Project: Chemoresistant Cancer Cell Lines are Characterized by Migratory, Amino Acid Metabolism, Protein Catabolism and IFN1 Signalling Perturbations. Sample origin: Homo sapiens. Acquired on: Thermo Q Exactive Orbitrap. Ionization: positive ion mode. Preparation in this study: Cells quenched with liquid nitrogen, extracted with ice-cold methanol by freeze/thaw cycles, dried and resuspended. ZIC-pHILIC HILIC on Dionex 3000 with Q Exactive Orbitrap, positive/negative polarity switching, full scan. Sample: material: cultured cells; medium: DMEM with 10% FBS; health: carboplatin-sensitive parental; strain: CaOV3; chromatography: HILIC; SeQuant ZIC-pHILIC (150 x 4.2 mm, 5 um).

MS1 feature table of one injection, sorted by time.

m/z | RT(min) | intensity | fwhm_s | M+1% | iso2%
158.165 | 8.77 | 9.6e5 | 64 | - | -
353.153 | 8.78 | 3.0e6 | 13 | - | -
91.052 | 8.78 | 2.2e6 | 24 | - | -
353.032 | 8.78 | 1.9e6 | 10 | - | -
174.059 | 8.78 | 1.3e6 | 18 | - | -
92.058 | 8.78 | 1.2e6 | 24 | - | -
91.055 | 8.80 | 5.4e6 | 18 | - | -
564.204 | 8.80 | 2.7e6 | 20 | - | -
391.073 | 8.80 | 1.7e6 | 24 | - | -
206.102 | 8.80 | 1.3e6 | 32 | - | -
128.053 | 8.80 | 1.2e6 | 16 | - | -
1057.335 | 8.80 | 1.1e6 | 7 | - | -
391.284 | 8.80 | 1.0e6 | 30 | - | -
409.174 | 8.80 | 9.8e5 | 14 | - | -
481.175 | 8.81 | 5.4e6 | 15 | 31 | -
550.198 | 8.81 | 3.5e6 | 13 | 33 | -
687.214 | 8.81 | 2.2e6 | 15 | - | -
88.278 | 8.84 | 2.8e6 | 14 | - | -
353.057 | 8.84 | 2.6e6 | 9 | - | -
415.039 | 8.84 | 1.7e6 | 19 | - | -
276.128 | 8.84 | 1.1e6 | 15 | - | -
356.115 | 8.86 | 6.9e6 | 15 | - | -
646.265 | 8.86 | 5.5e6 | 19 | - | -
221.092 | 8.86 | 2.4e6 | 11 | - | -
114.037 | 8.86 | 1.8e6 | 10 | - | -
222.080 | 8.86 | 1.1e6 | 27 | - | -
238.073 | 8.86 | 1.0e6 | 11 | - | -
767.143 | 8.86 | 9.4e5 | 11 | - | -
398.174 | 8.87 | 1.8e6 | 16 | - | -
523.223 | 8.87 | 1.5e6 | 17 | - | -
743.179 | 8.87 | 1.1e6 | 12 | - | -
688.217 | 8.87 | 1.0e6 | 12 | - | -
647.267 | 8.92 | 1.9e6 | 17 | - | -
271.092 | 8.92 | 9.7e5 | 9 | - | -
680.248 | 8.93 | 7.1e6 | 13 | 38 | 12
166.050 | 8.93 | 5.1e6 | 12 | - | -
144.066 | 8.93 | 5.0e6 | 48 | - | -
484.211 | 8.93 | 1.5e6 | 17 | - | -
746.607 | 8.93 | 1.2e6 | 39 | - | -
129.066 | 8.93 | 1.1e6 | 9 | - | -
668.245 | 8.95 | 1.7e6 | 51 | - | -
214.091 | 8.96 | 5.4e6 | 73 | - | -
188.055 | 8.96 | 5.0e6 | 15 | - | -
121.966 | 8.96 | 2.7e6 | 72 | - | -
85.028 | 8.96 | 2.0e6 | 6 | - | -
813.683 | 8.96 | 2.0e6 | 36 | - | -
178.053 | 8.96 | 1.4e6 | 19 | - | -
294.121 | 8.96 | 1.3e6 | 6 | - | -
370.155 | 8.98 | 2.6e6 | 24 | - | -
702.230 | 8.99 | 4.5e6 | 15 | 39 | -
152.057 | 8.99 | 2.0e6 | 15 | - | -
322.176 | 8.99 | 1.9e6 | 11 | - | -
112.087 | 9.01 | 3.4e6 | 55 | - | -
518.196 | 9.01 | 2.6e6 | 13 | - | -
192.138 | 9.01 | 1.5e6 | 69 | - | -
196.061 | 9.01 | 1.4e6 | 9 | - | -
383.217 | 9.01 | 1.3e6 | 27 | - | -
285.817 | 9.01 | 1.1e6 | 34 | - | -
128.071 | 9.02 | 3.6e6 | 29 | - | -
298.115 | 9.04 | 6.5e6 | 15 | - | -
539.228 | 9.04 | 3.3e6 | 15 | - | -
328.098 | 9.05 | 4.1e6 | 16 | - | -
90.055 | 9.05 | 3.2e6 | 24 | - | -
200.092 | 9.05 | 3.0e6 | 34 | - | -
85.029 | 9.05 | 2.5e6 | 9 | - | -
390.061 | 9.05 | 2.4e6 | 10 | - | -
663.257 | 9.05 | 1.7e6 | 11 | - | -
432.113 | 9.05 | 1.3e6 | 14 | - | -
327.847 | 9.05 | 1.3e6 | 15 | - | -
431.087 | 9.05 | 1.2e6 | 15 | - | -
349.766 | 9.05 | 1.1e6 | 17 | - | -
678.255 | 9.07 | 1.6e6 | 14 | - | -
324.826 | 9.07 | 9.6e5 | 21 | - | -
144.963 | 9.09 | 1.2e6 | 8 | - | -
706.537 | 9.09 | 1.0e6 | 27 | - | -
86.060 | 9.10 | 4.7e6 | 20 | - | -
147.085 | 9.10 | 2.6e6 | 19 | - | -
250.129 | 9.10 | 1.8e6 | 15 | - | -
145.002 | 9.10 | 1.4e6 | 15 | - | -
210.076 | 9.10 | 1.4e6 | 16 | - | -
162.091 | 9.10 | 1.3e6 | 15 | - | -
144.967 | 9.10 | 1.2e6 | 15 | - | -
540.230 | 9.10 | 9.7e5 | 8 | - | -
173.081 | 9.10 | 9.4e5 | 25 | - | -
237.087 | 9.12 | 7.1e6 | 14 | 13 | -
208.097 | 9.12 | 3.4e6 | 14 | - | -
189.069 | 9.12 | 1.3e6 | 32 | - | -
292.118 | 9.12 | 1.2e6 | 12 | - | -
219.077 | 9.12 | 1.2e6 | 11 | - | -
139.043 | 9.13 | 3.2e6 | 10 | - | -
338.166 | 9.13 | 2.7e6 | 15 | - | -
414.781 | 9.13 | 9.5e5 | 12 | - | -
677.252 | 9.15 | 4.0e6 | 15 | - | -
192.087 | 9.15 | 2.7e6 | 15 | - | -
150.113 | 9.15 | 2.0e6 | 19 | - | -
138.055 | 9.15 | 1.4e6 | 14 | - | -
629.272 | 9.15 | 1.1e6 | 21 | - | -
85.029 | 9.16 | 2.0e6 | 7 | - | -
493.218 | 9.16 | 1.7e6 | 13 | - | -
377.174 | 9.16 | 1.4e6 | 10 | - | -
